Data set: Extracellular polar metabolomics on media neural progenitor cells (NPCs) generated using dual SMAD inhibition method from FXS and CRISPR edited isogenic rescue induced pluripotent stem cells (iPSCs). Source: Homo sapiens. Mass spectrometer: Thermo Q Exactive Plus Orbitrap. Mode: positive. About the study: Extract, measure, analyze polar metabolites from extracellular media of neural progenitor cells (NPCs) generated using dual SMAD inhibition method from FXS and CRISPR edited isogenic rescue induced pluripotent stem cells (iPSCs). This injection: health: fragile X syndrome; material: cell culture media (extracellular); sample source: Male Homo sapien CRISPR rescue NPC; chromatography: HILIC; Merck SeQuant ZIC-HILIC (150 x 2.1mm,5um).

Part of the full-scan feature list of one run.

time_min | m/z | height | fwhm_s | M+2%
2.65 | 172.097 | 1.5e5 | 21 | -
2.65 | 724.432 | 1.3e5 | 26 | -
2.65 | 578.338 | 1.2e5 | 23 | -
2.65 | 534.311 | 1.2e5 | 80 | -
2.65 | 333.151 | 1.2e5 | 39 | -
2.65 | 312.201 | 1.1e5 | 44 | -
2.65 | 488.306 | 9.2e4 | 53 | -
2.65 | 599.379 | 8.9e4 | 17 | -
2.65 | 220.040 | 8.6e4 | 34 | -
2.65 | 518.280 | 8.2e4 | 30 | -
2.65 | 179.081 | 8.0e4 | 26 | -
2.65 | 126.077 | 5.9e4 | 10 | -
2.67 | 192.138 | 3.0e5 | 32 | -
2.67 | 358.206 | 2.9e5 | 53 | -
2.67 | 490.285 | 1.6e5 | 72 | -
2.67 | 340.196 | 1.3e5 | 66 | -
2.67 | 178.114 | 1.3e5 | 21 | -
2.67 | 445.288 | 1.2e5 | 16 | -
2.67 | 356.227 | 1.1e5 | 55 | -
2.67 | 118.082 | 8.4e4 | 19 | -
2.67 | 444.280 | 8.2e4 | 52 | -
2.67 | 167.118 | 8.0e4 | 37 | -
2.67 | 498.238 | 7.7e4 | 16 | -
2.67 | 136.076 | 7.1e4 | 39 | -
2.69 | 207.017 | 1.2e5 | 112 | -
2.69 | 546.311 | 8.5e4 | 46 | -
2.69 | 162.058 | 7.5e4 | 20 | -
2.69 | 178.098 | 6.6e4 | 10 | -
2.69 | 177.095 | 6.5e4 | 14 | -
2.74 | 138.091 | 3.0e5 | 16 | -
2.74 | 89.060 | 1.9e5 | 62 | -
2.74 | 248.170 | 8.4e4 | 26 | -
2.74 | 177.102 | 6.0e4 | 14 | -
2.74 | 147.055 | 5.4e4 | 20 | -
2.77 | 222.116 | 6.8e4 | 7 | -
2.79 | 178.115 | 1.6e5 | 23 | -
2.81 | 100.076 | 3.8e5 | 20 | -
2.81 | 132.065 | 7.8e4 | 56 | -
2.81 | 208.108 | 7.8e4 | 13 | -
2.81 | 268.139 | 6.3e4 | 19 | -
2.81 | 193.154 | 5.1e4 | 10 | -
2.84 | 146.165 | 1.1e5 | 46 | -
2.84 | 154.086 | 9.1e4 | 20 | -
2.84 | 168.123 | 7.8e4 | 12 | -
2.84 | 150.112 | 5.9e4 | 10 | -
2.84 | 280.175 | 5.3e4 | 12 | -
2.86 | 175.086 | 1.1e5 | 16 | -
2.86 | 309.227 | 8.7e4 | 67 | -
2.86 | 131.070 | 7.2e4 | 30 | -
2.86 | 129.139 | 5.9e4 | 13 | -
2.89 | 402.233 | 2.3e5 | 59 | -
2.89 | 206.139 | 1.2e5 | 19 | -
2.89 | 191.092 | 6.3e4 | 29 | -
2.91 | 284.170 | 3.7e5 | 79 | -
2.91 | 314.180 | 2.1e5 | 85 | -
2.91 | 175.097 | 1.3e5 | 121 | -
2.91 | 542.265 | 8.8e4 | 32 | -
2.91 | 209.091 | 7.4e4 | 12 | -
2.91 | 622.363 | 6.7e4 | 9 | -
2.91 | 101.060 | 5.7e4 | 17 | -
2.93 | 673.339 | 1.9e5 | 110 | -
2.93 | 254.159 | 1.8e5 | 67 | -
2.93 | 282.154 | 1.3e5 | 73 | -
2.93 | 118.082 | 8.3e4 | 20 | -
2.93 | 180.113 | 7.9e4 | 17 | -
2.93 | 324.237 | 7.6e4 | 16 | -
2.93 | 335.130 | 7.5e4 | 37 | -
2.93 | 558.421 | 7.0e4 | 10 | -
2.93 | 156.077 | 6.8e4 | 19 | -
2.96 | 72.045 | 7.2e4 | 23 | -
2.96 | 221.017 | 6.6e4 | 9 | -
2.96 | 240.109 | 6.0e4 | 13 | -
2.96 | 177.066 | 5.6e4 | 6 | -
2.98 | 305.099 | 1.9e5 | 60 | -
2.98 | 219.122 | 1.5e5 | 82 | -
2.98 | 269.100 | 7.5e4 | 27 | -
2.98 | 118.083 | 6.6e4 | 10 | -
2.98 | 303.123 | 5.9e4 | 22 | -
3.01 | 497.235 | 3.4e5 | 99 | -
3.01 | 296.170 | 9.8e4 | 70 | -
3.01 | 144.113 | 9.6e4 | 42 | -
3.01 | 583.272 | 7.1e4 | 20 | -
3.03 | 178.115 | 2.0e5 | 22 | -
3.03 | 761.393 | 1.2e5 | 92 | -
3.03 | 331.209 | 8.9e4 | 13 | -
3.03 | 181.108 | 7.9e4 | 27 | -
3.03 | 115.123 | 7.9e4 | 24 | -
3.03 | 511.214 | 7.8e4 | 16 | -
3.03 | 122.077 | 7.1e4 | 23 | -
3.03 | 281.116 | 6.9e4 | 16 | -
3.03 | 209.095 | 6.7e4 | 20 | -
3.03 | 106.053 | 6.3e4 | 17 | -
3.05 | 150.128 | 1.6e5 | 36 | -
3.05 | 297.137 | 1.2e5 | 30 | -
3.05 | 126.077 | 6.5e4 | 12 | -
3.05 | 161.071 | 5.9e4 | 16 | -
3.08 | 171.185 | 1.4e5 | 30 | -
3.08 | 256.013 | 1.2e5 | 16 | -
3.08 | 261.121 | 6.6e4 | 16 | -
3.10 | 310.248 | 1.5e5 | 30 | -
3.10 | 118.091 | 9.9e4 | 46 | -
3.10 | 122.086 | 9.1e4 | 19 | -
3.13 | 257.149 | 1.3e5 | 32 | -
3.13 | 89.071 | 9.2e4 | 99 | -
3.13 | 250.987 | 8.8e4 | 93 | -
3.13 | 162.077 | 8.4e4 | 27 | -
3.13 | 235.118 | 6.9e4 | 17 | -
3.13 | 134.071 | 6.8e4 | 17 | -
3.15 | 541.261 | 3.8e5 | 64 | -
3.15 | 585.287 | 2.6e5 | 99 | -
3.15 | 629.313 | 2.3e5 | 90 | -
3.15 | 407.167 | 1.5e5 | 67 | -
3.15 | 190.050 | 1.4e5 | 59 | -
3.15 | 275.089 | 1.4e5 | 72 | -
3.15 | 297.154 | 1.3e5 | 76 | -
3.15 | 467.188 | 1.2e5 | 53 | -
3.15 | 247.057 | 1.2e5 | 39 | -
3.15 | 123.100 | 1.1e5 | 11 | -
3.15 | 349.183 | 1.1e5 | 66 | -
3.15 | 303.141 | 1.1e5 | 54 | -
3.15 | 213.159 | 9.8e4 | 126 | -
3.15 | 405.199 | 9.7e4 | 118 | -
3.15 | 171.076 | 9.6e4 | 59 | -
3.15 | 498.238 | 8.8e4 | 33 | -
3.15 | 195.088 | 8.1e4 | 37 | -
3.15 | 214.099 | 7.5e4 | 9 | -
3.17 | 409.183 | 4.6e5 | 92 | -
3.17 | 164.082 | 1.9e5 | 14 | -
3.17 | 399.027 | 1.3e5 | 26 | -
3.17 | 393.209 | 9.5e4 | 75 | -
3.17 | 174.112 | 8.9e4 | 93 | -
3.17 | 275.159 | 7.2e4 | 13 | -
3.17 | 182.081 | 5.9e4 | 22 | -
3.20 | 119.060 | 3.6e5 | 13 | -
3.20 | 203.183 | 2.8e5 | 23 | -
3.20 | 96.045 | 2.6e5 | 52 | -
3.20 | 261.130 | 2.5e5 | 92 | -
3.20 | 289.125 | 1.8e5 | 36 | -
3.20 | 319.115 | 1.7e5 | 63 | -
3.20 | 546.487 | 1.3e5 | 73 | -
3.20 | 92.058 | 1.2e5 | 47 | -
3.20 | 313.175 | 1.1e5 | 138 | -
3.20 | 284.196 | 1.0e5 | 13 | -
3.20 | 298.149 | 9.7e4 | 20 | -
3.20 | 231.084 | 9.6e4 | 29 | -
3.20 | 259.115 | 9.5e4 | 47 | -
3.20 | 261.073 | 8.8e4 | 44 | -
3.20 | 150.112 | 8.5e4 | 10 | -
3.20 | 222.116 | 8.4e4 | 30 | -
3.20 | 437.235 | 7.7e4 | 11 | -
3.20 | 421.173 | 6.8e4 | 13 | -
3.20 | 245.099 | 6.8e4 | 14 | -
3.22 | 158.081 | 2.4e5 | 185 | -
3.22 | 305.157 | 2.3e5 | 79 | -
3.22 | 363.141 | 1.8e5 | 52 | -
3.22 | 291.084 | 1.6e5 | 72 | -
3.22 | 717.366 | 1.3e5 | 123 | -
3.22 | 182.092 | 1.1e5 | 142 | -
3.22 | 200.237 | 8.9e4 | 105 | -
3.22 | 319.136 | 8.8e4 | 46 | -
3.24 | 277.104 | 3.9e5 | 83 | -
3.24 | 123.061 | 2.4e5 | 14 | -
3.24 | 349.125 | 2.3e5 | 59 | -
3.24 | 97.040 | 2.1e5 | 13 | -
3.24 | 118.082 | 1.0e5 | 37 | -
3.24 | 454.212 | 9.8e4 | 60 | -
3.24 | 278.247 | 9.0e4 | 24 | -
3.24 | 178.108 | 8.5e4 | 29 | -
3.24 | 210.123 | 7.2e4 | 9 | -
3.24 | 366.160 | 7.2e4 | 23 | -
3.24 | 175.108 | 6.7e4 | 9 | -
3.24 | 116.090 | 6.6e4 | 31 | -
3.24 | 481.261 | 6.3e4 | 14 | -
3.27 | 178.129 | 3.1e5 | 33 | -
3.27 | 405.322 | 1.9e5 | 30 | -
3.27 | 123.069 | 1.1e5 | 13 | -
3.27 | 240.143 | 8.3e4 | 49 | -
3.27 | 119.085 | 8.0e4 | 13 | -
3.27 | 120.081 | 6.0e4 | 13 | -
3.29 | 178.114 | 2.8e5 | 16 | -
3.29 | 220.108 | 1.4e5 | 26 | -
3.29 | 251.054 | 9.8e4 | 16 | -
3.29 | 410.186 | 9.4e4 | 44 | -
3.29 | 251.096 | 7.7e4 | 24 | -
3.29 | 500.378 | 7.5e4 | 10 | -
3.32 | 102.055 | 1.6e5 | 136 | -
3.32 | 263.096 | 1.4e5 | 23 | -
3.32 | 182.048 | 8.9e4 | 34 | -
3.32 | 176.118 | 8.3e4 | 46 | -
3.32 | 203.139 | 8.1e4 | 17 | -
3.32 | 227.102 | 6.9e4 | 16 | -
3.32 | 200.058 | 6.8e4 | 14 | -
3.34 | 341.127 | 1.7e5 | 34 | -
3.34 | 178.146 | 9.3e4 | 24 | -
3.34 | 235.118 | 8.5e4 | 11 | -
3.34 | 127.039 | 6.4e4 | 7 | -
3.34 | 565.361 | 5.3e4 | 13 | -
3.36 | 188.092 | 1.8e5 | 32 | -
3.36 | 379.136 | 1.2e5 | 73 | -
3.36 | 252.144 | 8.8e4 | 62 | -
3.36 | 147.055 | 8.7e4 | 40 | -
3.36 | 85.011 | 8.5e4 | 11 | -
3.36 | 101.060 | 8.3e4 | 11 | -
3.36 | 511.214 | 8.0e4 | 11 | -
3.39 | 126.103 | 4.2e5 | 79 | -
3.39 | 275.110 | 1.1e5 | 79 | -
3.39 | 108.045 | 8.9e4 | 119 | -
3.39 | 241.203 | 8.7e4 | 34 | -
3.39 | 200.092 | 7.2e4 | 31 | -
3.39 | 207.123 | 6.7e4 | 49 | -
3.39 | 142.122 | 6.6e4 | 21 | -
3.41 | 253.128 | 1.9e5 | 70 | -
3.41 | 179.119 | 1.8e5 | 40 | -
3.41 | 140.070 | 1.1e5 | 64 | -
3.41 | 122.086 | 7.9e4 | 17 | -
3.43 | 196.133 | 1.5e5 | 62 | -
3.43 | 170.117 | 1.1e5 | 42 | -
3.43 | 261.087 | 8.4e4 | 37 | -
3.43 | 103.087 | 7.9e4 | 44 | -
3.46 | 146.980 | 4.2e5 | 161 | -
3.46 | 321.130 | 3.8e5 | 75 | -
3.46 | 180.129 | 2.7e5 | 47 | -
3.46 | 160.076 | 1.3e5 | 87 | -
3.46 | 158.117 | 9.4e4 | 76 | -
3.46 | 248.169 | 6.8e4 | 14 | -
3.46 | 164.118 | 6.5e4 | 16 | -
3.48 | 119.049 | 2.6e5 | 60 | -
3.48 | 197.092 | 1.1e5 | 158 | -
3.48 | 140.070 | 8.4e4 | 7 | -
3.48 | 119.085 | 7.9e4 | 14 | -
3.48 | 204.123 | 7.2e4 | 13 | -
3.48 | 197.103 | 6.9e4 | 13 | -
3.48 | 132.081 | 6.0e4 | 11 | -
3.48 | 207.028 | 6.0e4 | 7 | -
3.51 | 210.079 | 2.4e5 | 19 | -
3.51 | 178.109 | 8.7e4 | 14 | -
3.51 | 161.096 | 8.6e4 | 55 | -
3.51 | 196.126 | 8.4e4 | 23 | -
3.51 | 180.101 | 7.5e4 | 13 | -
3.51 | 135.092 | 7.0e4 | 7 | -
3.51 | 542.264 | 6.6e4 | 11 | -
3.51 | 232.118 | 6.4e4 | 13 | -
3.51 | 129.139 | 6.3e4 | 13 | -
3.53 | 149.071 | 3.8e5 | 168 | -
3.53 | 177.066 | 6.4e4 | 14 | -
3.53 | 177.095 | 6.0e4 | 34 | -
3.55 | 162.076 | 7.6e4 | 36 | -
3.58 | 150.077 | 3.4e5 | 76 | -
3.58 | 179.081 | 1.2e5 | 136 | -
3.58 | 177.138 | 1.1e5 | 50 | -
3.58 | 120.091 | 9.7e4 | 30 | -
3.58 | 106.053 | 7.5e4 | 14 | -
3.58 | 740.462 | 7.2e4 | 11 | -
3.60 | 138.066 | 1.9e5 | 171 | -
3.60 | 368.424 | 1.2e5 | 109 | -
3.60 | 178.098 | 1.1e5 | 47 | -
3.60 | 261.120 | 7.4e4 | 27 | -
3.60 | 175.086 | 6.3e4 | 10 | -
3.60 | 239.248 | 6.0e4 | 13 | -
3.63 | 277.199 | 1.8e5 | 138 | -
3.63 | 87.056 | 1.3e5 | 29 | -
3.63 | 148.087 | 1.2e5 | 99 | -
3.63 | 141.121 | 1.2e5 | 34 | -
3.63 | 154.053 | 1.2e5 | 59 | -
3.63 | 156.077 | 1.0e5 | 37 | -
3.63 | 335.130 | 8.9e4 | 33 | -
3.63 | 435.164 | 8.5e4 | 24 | -
3.63 | 93.045 | 7.2e4 | 13 | -
3.63 | 163.111 | 5.9e4 | 23 | -
3.65 | 106.086 | 3.0e5 | 46 | -
3.65 | 236.035 | 1.4e5 | 109 | -
3.65 | 140.070 | 1.1e5 | 20 | -
3.65 | 498.239 | 7.8e4 | 26 | -
3.65 | 255.243 | 7.2e4 | 66 | -
3.65 | 231.084 | 7.1e4 | 9 | -
3.65 | 223.165 | 6.6e4 | 23 | -
3.65 | 154.050 | 5.5e4 | 14 | -
3.67 | 134.071 | 7.3e4 | 23 | -
3.70 | 193.097 | 3.1e5 | 19 | -
3.70 | 274.054 | 1.3e5 | 13 | -
3.70 | 109.032 | 1.1e5 | 7 | -
3.70 | 263.081 | 1.1e5 | 90 | -
3.70 | 112.076 | 9.2e4 | 118 | -
3.70 | 204.138 | 6.8e4 | 14 | -
3.70 | 169.133 | 6.6e4 | 80 | -
3.72 | 137.045 | 3.8e5 | 9 | -
3.72 | 100.022 | 1.2e5 | 9 | -
3.72 | 442.337 | 8.4e4 | 24 | -
3.72 | 71.061 | 7.6e4 | 36 | -
3.72 | 265.111 | 6.0e4 | 10 | -
3.75 | 128.953 | 2.1e5 | 80 | -
3.75 | 106.065 | 1.5e5 | 16 | -
3.75 | 153.077 | 1.0e5 | 26 | -
3.75 | 119.085 | 8.7e4 | 59 | -
3.75 | 347.140 | 8.1e4 | 7 | -
3.75 | 270.154 | 7.8e4 | 72 | -
3.77 | 170.059 | 2.0e5 | 14 | -
3.77 | 170.010 | 1.8e5 | 16 | -
3.77 | 198.149 | 1.2e5 | 83 | -
3.77 | 550.628 | 9.7e4 | 56 | -
3.77 | 400.243 | 7.0e4 | 36 | -
3.77 | 140.107 | 5.9e4 | 10 | -
3.79 | 271.074 | 3.0e5 | 22 | -
3.79 | 118.065 | 2.3e5 | 17 | -
3.79 | 233.078 | 1.6e5 | 105 | -
3.79 | 179.119 | 1.2e5 | 22 | -
3.79 | 170.051 | 8.8e4 | 11 | -
3.79 | 170.109 | 8.2e4 | 13 | -
3.79 | 130.106 | 8.2e4 | 46 | -
3.79 | 296.170 | 7.5e4 | 13 | -
3.79 | 125.079 | 7.3e4 | 9 | -
3.79 | 204.123 | 7.0e4 | 10 | -
3.82 | 126.102 | 4.4e5 | 10 | -
3.82 | 137.046 | 2.9e5 | 20 | -
3.82 | 230.140 | 2.6e5 | 152 | -
3.82 | 124.039 | 1.4e5 | 72 | -
3.82 | 222.112 | 9.8e4 | 95 | -
3.82 | 261.087 | 9.5e4 | 16 | -
3.82 | 406.167 | 7.8e4 | 10 | -
3.82 | 761.391 | 7.7e4 | 13 | -
3.82 | 340.196 | 7.1e4 | 13 | -
3.84 | 217.104 | 2.0e5 | 29 | -
3.84 | 335.110 | 1.5e5 | 85 | -
3.84 | 423.162 | 1.2e5 | 67 | -
3.84 | 319.136 | 7.2e4 | 33 | -
3.87 | 155.154 | 1.7e5 | 45 | -
3.87 | 377.145 | 1.5e5 | 22 | -
3.87 | 98.060 | 1.3e5 | 182 | -
3.87 | 94.065 | 1.3e5 | 43 | -
3.87 | 122.060 | 1.2e5 | 19 | -
3.87 | 203.121 | 1.0e5 | 65 | -
3.87 | 282.154 | 9.0e4 | 10 | -
3.87 | 186.076 | 8.1e4 | 82 | -
3.87 | 234.133 | 7.3e4 | 20 | -
3.87 | 206.092 | 6.6e4 | 11 | -
3.87 | 421.173 | 6.4e4 | 7 | -
3.87 | 248.077 | 6.3e4 | 14 | -
3.89 | 151.061 | 1.6e5 | 30 | -
3.89 | 128.107 | 7.8e4 | 29 | -
3.89 | 126.077 | 6.7e4 | 43 | -
3.89 | 249.144 | 6.2e4 | 9 | -
3.91 | 275.089 | 9.7e4 | 40 | -
3.91 | 207.087 | 6.4e4 | 19 | -
3.94 | 151.116 | 7.3e4 | 20 | -
3.94 | 230.248 | 6.9e4 | 22 | -
3.96 | 209.102 | 1.3e5 | 82 | -
3.96 | 165.066 | 1.0e5 | 129 | -
3.96 | 178.129 | 7.9e4 | 12 | -
3.98 | 219.080 | 1.2e5 | 23 | -
3.98 | 111.044 | 7.6e4 | 57 | -
3.98 | 164.118 | 7.0e4 | 30 | -
3.98 | 175.119 | 6.1e4 | 23 | -
4.01 | 232.154 | 3.8e5 | 24 | -
4.01 | 127.058 | 1.5e5 | 66 | -
4.01 | 312.130 | 9.1e4 | 20 | -
4.01 | 381.079 | 9.1e4 | 13 | -
4.01 | 467.188 | 5.3e4 | 12 | -
4.03 | 232.083 | 5.9e4 | 13 | -
4.03 | 164.056 | 4.8e4 | 9 | -
4.06 | 137.071 | 2.4e5 | 75 | -
4.06 | 131.081 | 1.2e5 | 171 | -
4.06 | 148.116 | 1.1e5 | 191 | -
4.06 | 256.175 | 9.2e4 | 45 | -
4.06 | 116.090 | 7.8e4 | 39 | -
4.06 | 117.066 | 7.1e4 | 17 | -
4.08 | 178.072 | 1.2e5 | 83 | -
4.10 | 194.092 | 1.9e5 | 136 | -
4.10 | 118.082 | 1.1e5 | 20 | -
4.10 | 103.087 | 8.3e4 | 65 | -
4.10 | 231.084 | 6.2e4 | 13 | -
4.13 | 113.071 | 3.9e5 | 178 | -
4.13 | 157.097 | 3.2e5 | 182 | -
4.13 | 111.055 | 3.2e5 | 169 | -
4.13 | 110.071 | 3.2e5 | 159 | -
4.13 | 232.040 | 2.8e5 | 42 | -
4.13 | 137.059 | 2.3e5 | 92 | -
4.13 | 151.086 | 2.0e5 | 142 | -
4.13 | 112.039 | 1.7e5 | 165 | -
4.13 | 180.088 | 1.2e5 | 112 | -
4.13 | 133.076 | 1.1e5 | 132 | -
4.13 | 247.057 | 9.3e4 | 33 | -
4.13 | 257.149 | 7.9e4 | 37 | -
4.13 | 75.056 | 7.1e4 | 24 | -
4.13 | 176.118 | 6.6e4 | 19 | -
4.13 | 435.164 | 6.0e4 | 14 | -
4.13 | 407.167 | 5.8e4 | 10 | -
4.13 | 236.072 | 4.8e4 | 19 | -
4.15 | 303.123 | 1.0e5 | 55 | -
4.15 | 135.092 | 7.8e4 | 16 | -
4.15 | 209.095 | 6.6e4 | 12 | -
4.18 | 191.048 | 1.2e5 | 23 | -
4.18 | 245.149 | 6.1e4 | 20 | -
4.20 | 477.309 | 6.1e4 | 19 | -
4.20 | 230.149 | 5.3e4 | 17 | -
4.22 | 83.061 | 4.6e5 | 183 | -
4.22 | 150.077 | 3.6e5 | 45 | -
4.22 | 136.087 | 2.2e5 | 102 | -
4.22 | 185.092 | 1.9e5 | 169 | -
4.22 | 168.113 | 1.5e5 | 97 | -
4.22 | 186.112 | 8.7e4 | 22 | -
